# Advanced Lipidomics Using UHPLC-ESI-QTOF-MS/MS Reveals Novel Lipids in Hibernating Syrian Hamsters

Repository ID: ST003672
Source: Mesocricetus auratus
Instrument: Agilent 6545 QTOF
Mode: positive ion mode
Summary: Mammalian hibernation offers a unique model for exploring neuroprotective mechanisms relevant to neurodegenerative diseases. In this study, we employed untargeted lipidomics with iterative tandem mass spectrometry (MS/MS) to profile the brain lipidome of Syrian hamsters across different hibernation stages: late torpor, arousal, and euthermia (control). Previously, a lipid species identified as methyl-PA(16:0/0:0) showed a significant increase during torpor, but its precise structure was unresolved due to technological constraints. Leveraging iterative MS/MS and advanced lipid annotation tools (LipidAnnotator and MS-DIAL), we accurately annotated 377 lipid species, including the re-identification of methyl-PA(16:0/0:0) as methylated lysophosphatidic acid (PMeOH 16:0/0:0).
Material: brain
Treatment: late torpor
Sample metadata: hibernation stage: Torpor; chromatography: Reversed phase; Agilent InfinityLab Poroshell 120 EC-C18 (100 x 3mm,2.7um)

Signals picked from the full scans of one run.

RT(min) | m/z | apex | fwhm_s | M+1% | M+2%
12.19 | 671.559 | 1.7e3 | 5 | - | -
12.19 | 642.586 | 1.4e3 | 7 | - | -
12.19 | 667.601 | 1.2e3 | 13 | - | -
12.19 | 676.614 | 7.4e2 | 5 | - | -
12.21 | 644.595 | 3.5e3 | 4 | - | -
12.21 | 603.532 | 2.5e3 | 5 | - | -
12.21 | 551.542 | 2.2e3 | 15 | 50 | -
12.21 | 646.600 | 1.0e3 | 15 | - | -
12.21 | 616.585 | 9.8e2 | 5 | - | -
12.21 | 632.579 | 7.8e2 | 9 | - | -
12.22 | 878.704 | 2.6e3 | 5 | 52 | -
12.22 | 776.652 | 2.3e3 | 6 | 54 | -
12.22 | 856.717 | 1.8e3 | 5 | - | -
12.22 | 182.165 | 1.5e3 | 327 | - | -
12.22 | 128.126 | 1.4e3 | 27 | - | -
12.22 | 638.615 | 9.5e2 | 11 | - | -
12.22 | 403.233 | 9.3e2 | 72 | - | -
12.22 | 768.671 | 9.1e2 | 12 | - | -
12.22 | 735.625 | 7.8e2 | 8 | - | -
12.24 | 656.584 | 2.8e3 | 9 | 49 | -
12.24 | 163.968 | 2.2e3 | 87 | - | -
12.24 | 605.513 | 1.1e3 | 4 | - | -
12.24 | 781.700 | 7.1e2 | 7 | - | -
12.26 | 823.713 | 2.3e3 | 31 | - | -
12.26 | 772.622 | 2.2e3 | 7 | 69 | -
12.26 | 821.646 | 2.2e3 | 4 | 62 | -
12.26 | 841.720 | 1.5e3 | 8 | - | -
12.26 | 279.159 | 8.4e2 | 21 | - | -
12.27 | 920.310 | 1.8e3 | 4 | - | -
12.27 | 921.312 | 1.8e3 | 4 | - | -
12.27 | 922.310 | 1.8e3 | 5 | - | -
12.27 | 679.635 | 7.0e2 | 28 | - | -
12.29 | 846.621 | 1.6e3 | 35 | 54 | -
12.29 | 165.965 | 1.3e3 | 57 | - | -
12.29 | 607.612 | 1.2e3 | 24 | - | -
12.29 | 202.216 | 9.8e2 | 20 | - | -
12.29 | 569.434 | 8.6e2 | 6 | - | -
12.29 | 827.676 | 8.4e2 | 12 | - | -
12.31 | 818.663 | 2.4e3 | 7 | 56 | -
12.31 | 568.562 | 1.8e3 | 13 | 37 | -
12.31 | 902.734 | 1.3e3 | 6 | 55 | -
12.31 | 866.661 | 1.2e3 | 6 | - | -
12.31 | 653.647 | 7.4e2 | 10 | - | -
12.31 | 158.154 | 6.9e2 | 20 | - | -
12.32 | 682.681 | 2.6e3 | 4 | 49 | -
12.32 | 674.611 | 1.4e3 | 5 | - | -
12.32 | 991.936 | 1.1e3 | 28 | - | -
12.32 | 419.351 | 8.7e2 | 17 | - | -
12.32 | 729.617 | 8.5e2 | 7 | - | -
12.34 | 625.615 | 1.4e3 | 10 | - | -
12.34 | 662.644 | 1.3e3 | 4 | - | -
12.36 | 726.707 | 2.2e3 | 5 | - | -
12.36 | 636.632 | 2.0e3 | 5 | - | -
12.36 | 658.610 | 1.8e3 | 4 | - | -
12.36 | 671.627 | 1.4e3 | 5 | - | -
12.36 | 724.690 | 8.9e2 | 7 | - | -
12.36 | 698.661 | 8.8e2 | 9 | - | -
12.36 | 613.584 | 8.8e2 | 5 | - | -
12.36 | 364.342 | 8.7e2 | 211 | - | -
12.36 | 226.989 | 7.6e2 | 25 | - | -
12.36 | 950.902 | 6.9e2 | 16 | - | -
12.37 | 866.706 | 2.7e3 | 4 | - | -
12.37 | 838.735 | 1.9e3 | 31 | - | -
12.37 | 630.603 | 1.3e3 | 4 | - | -
12.37 | 166.159 | 9.5e2 | 197 | - | -
12.37 | 797.699 | 9.4e2 | 20 | - | -
12.37 | 892.831 | 7.8e2 | 5 | - | -
12.37 | 992.939 | 7.2e2 | 28 | - | -
12.37 | 572.992 | 6.1e2 | 6 | - | -
12.39 | 614.572 | 3.4e3 | 5 | 38 | -
12.39 | 619.527 | 2.9e3 | 6 | 46 | -
12.39 | 425.399 | 2.6e3 | 6 | - | -
12.39 | 812.655 | 2.6e3 | 5 | 60 | -
12.39 | 808.619 | 2.1e3 | 5 | - | -
12.39 | 830.601 | 1.5e3 | 5 | - | -
12.39 | 635.501 | 1.4e3 | 8 | - | -
12.39 | 856.722 | 1.4e3 | 4 | - | -
12.39 | 1035.782 | 8.9e2 | 5 | 81 | -
12.39 | 652.410 | 7.9e2 | 7 | - | -
12.39 | 597.553 | 7.8e2 | 4 | - | -
12.39 | 817.651 | 7.6e2 | 5 | - | -
12.39 | 893.832 | 7.6e2 | 9 | - | -
12.39 | 749.639 | 6.5e2 | 10 | - | -
12.39 | 683.595 | 6.3e2 | 4 | - | -
12.39 | 221.117 | 6.0e2 | 6 | - | -
12.39 | 186.221 | 5.6e2 | 5 | - | -
12.41 | 817.714 | 2.6e3 | 6 | 55 | -
12.41 | 995.329 | 1.6e3 | 5 | 83 | -
12.41 | 465.388 | 7.0e2 | 15 | - | -
12.41 | 444.308 | 5.8e2 | 25 | - | -
12.42 | 385.178 | 1.3e3 | 348 | - | -
12.42 | 825.727 | 1.1e3 | 31 | - | -
12.42 | 671.537 | 9.2e2 | 4 | - | -
12.42 | 415.274 | 8.5e2 | 24 | - | -
12.44 | 621.628 | 1.1e3 | 19 | - | -
12.44 | 841.688 | 1.1e3 | 17 | 78 | -
12.44 | 212.200 | 8.6e2 | 43 | - | -
12.44 | 812.701 | 8.4e2 | 17 | - | -
12.44 | 683.630 | 6.3e2 | 4 | - | -
12.46 | 673.573 | 3.3e3 | 4 | 42 | -
12.46 | 647.558 | 3.2e3 | 4 | 42 | -
12.46 | 663.531 | 2.1e3 | 5 | 49 | -
12.46 | 689.547 | 2.0e3 | 4 | - | -
12.46 | 633.582 | 1.1e3 | 6 | - | -
12.46 | 955.804 | 1.0e3 | 8 | 64 | -
12.46 | 607.567 | 9.6e2 | 9 | - | -
12.46 | 642.601 | 9.1e2 | 4 | - | -
12.46 | 709.644 | 7.8e2 | 16 | - | -
12.47 | 852.748 | 2.1e3 | 28 | 64 | -
12.47 | 858.696 | 1.3e3 | 7 | 54 | -
12.47 | 811.714 | 1.0e3 | 26 | - | -
12.47 | 711.628 | 1.0e3 | 25 | - | -
12.47 | 957.735 | 9.9e2 | 13 | 74 | -
12.47 | 372.321 | 8.8e2 | 98 | - | -
12.47 | 809.731 | 8.1e2 | 17 | - | -
12.47 | 645.497 | 7.8e2 | 345 | - | -
12.47 | 413.266 | 6.9e2 | 112 | - | -
12.47 | 660.610 | 5.6e2 | 9 | - | -
12.47 | 361.223 | 5.0e2 | 7 | - | -
12.47 | 379.280 | 4.7e2 | 10 | - | -
12.49 | 579.572 | 1.6e3 | 16 | 54 | -
12.49 | 110.084 | 9.1e2 | 24 | - | -
12.51 | 650.644 | 2.5e3 | 4 | - | -
12.51 | 672.626 | 2.2e3 | 4 | - | -
12.51 | 740.722 | 1.3e3 | 6 | - | -
12.51 | 712.683 | 1.2e3 | 6 | - | -
12.51 | 734.659 | 8.9e2 | 8 | - | -
12.51 | 704.651 | 8.7e2 | 4 | - | -
12.52 | 684.614 | 2.5e3 | 7 | 50 | -
12.52 | 627.603 | 1.0e3 | 6 | - | -
12.52 | 443.345 | 7.8e2 | 32 | - | -
12.52 | 242.974 | 7.7e2 | 17 | - | -
12.52 | 671.619 | 6.2e2 | 13 | - | -
12.52 | 466.368 | 5.4e2 | 10 | - | -
12.54 | 1109.375 | 1.7e3 | 6 | 108 | 109
12.54 | 1069.349 | 1.4e3 | 5 | 84 | -
12.54 | 633.543 | 1.3e3 | 6 | - | -
12.54 | 628.589 | 1.2e3 | 8 | 57 | -
12.54 | 1037.796 | 1.2e3 | 8 | 68 | -
12.54 | 810.717 | 1.0e3 | 22 | - | -
12.54 | 439.414 | 9.0e2 | 5 | - | -
12.54 | 971.750 | 7.8e2 | 12 | 69 | -
12.54 | 831.701 | 7.2e2 | 6 | - | -
12.54 | 599.461 | 6.5e2 | 13 | - | -
12.54 | 801.661 | 6.5e2 | 6 | - | -
12.54 | 354.996 | 6.4e2 | 15 | - | -
12.54 | 477.368 | 5.7e2 | 10 | - | -
12.54 | 805.696 | 5.4e2 | 8 | - | -
12.54 | 477.310 | 5.3e2 | 24 | - | -
12.54 | 496.984 | 4.7e2 | 7 | - | -
12.56 | 737.570 | 3.4e3 | 4 | 45 | -
12.56 | 753.546 | 1.9e3 | 5 | - | -
12.56 | 760.864 | 7.0e2 | 6 | - | -
12.57 | 953.791 | 9.5e2 | 9 | - | -
12.57 | 869.748 | 7.6e2 | 12 | - | -
12.57 | 498.401 | 6.0e2 | 13 | - | -
12.57 | 323.042 | 5.6e2 | 6 | - | -
12.57 | 192.138 | 5.3e2 | 18 | - | -
12.57 | 603.532 | 5.0e2 | 7 | - | -
12.59 | 867.765 | 1.4e3 | 27 | - | -
12.59 | 575.502 | 8.0e2 | 4 | - | -
12.59 | 921.864 | 7.0e2 | 11 | - | -
12.59 | 920.863 | 6.9e2 | 11 | - | -
12.59 | 136.112 | 5.6e2 | 5 | - | -
12.59 | 333.299 | 5.4e2 | 7 | - | -
12.59 | 898.730 | 5.0e2 | 5 | - | -
12.61 | 851.745 | 3.4e3 | 28 | - | -
12.61 | 957.822 | 1.3e3 | 8 | 84 | -
12.61 | 814.681 | 6.2e2 | 12 | - | -
12.61 | 680.667 | 5.5e2 | 5 | - | -
12.61 | 790.587 | 5.0e2 | 12 | - | -
12.62 | 800.716 | 2.4e3 | 5 | 53 | -
12.62 | 855.704 | 2.0e3 | 14 | 74 | 27
12.62 | 826.715 | 9.4e2 | 19 | 59 | -
12.62 | 739.556 | 9.2e2 | 4 | - | -
12.62 | 154.141 | 8.5e2 | 12 | - | -
12.62 | 635.643 | 7.9e2 | 21 | - | -
12.62 | 777.671 | 7.1e2 | 11 | - | -
12.62 | 751.656 | 6.6e2 | 9 | 74 | -
12.62 | 724.656 | 6.2e2 | 14 | - | -
12.62 | 133.086 | 6.1e2 | 43 | - | -
12.62 | 765.707 | 5.2e2 | 19 | - | -
12.64 | 710.712 | 2.3e3 | 6 | 59 | -
12.64 | 872.710 | 1.9e3 | 9 | 62 | -
12.64 | 780.752 | 1.0e3 | 7 | - | -
12.64 | 868.756 | 6.8e2 | 28 | - | -
12.64 | 863.760 | 5.2e2 | 8 | - | -
12.66 | 652.646 | 2.2e3 | 40 | - | -
12.66 | 754.738 | 2.1e3 | 6 | 44 | -
12.66 | 1183.392 | 1.6e3 | 5 | 115 | -
12.66 | 696.685 | 1.4e3 | 8 | 60 | -
12.66 | 686.634 | 9.8e2 | 5 | - | -
12.66 | 718.666 | 9.0e2 | 6 | - | -
12.66 | 400.348 | 8.5e2 | 8 | - | -
12.66 | 1142.368 | 7.4e2 | 5 | - | -
12.66 | 381.340 | 6.0e2 | 17 | - | -
12.66 | 815.680 | 5.5e2 | 17 | - | -
12.66 | 611.590 | 5.1e2 | 9 | - | -
12.67 | 865.761 | 3.0e3 | 25 | - | -
12.67 | 985.776 | 2.5e3 | 8 | 64 | 26
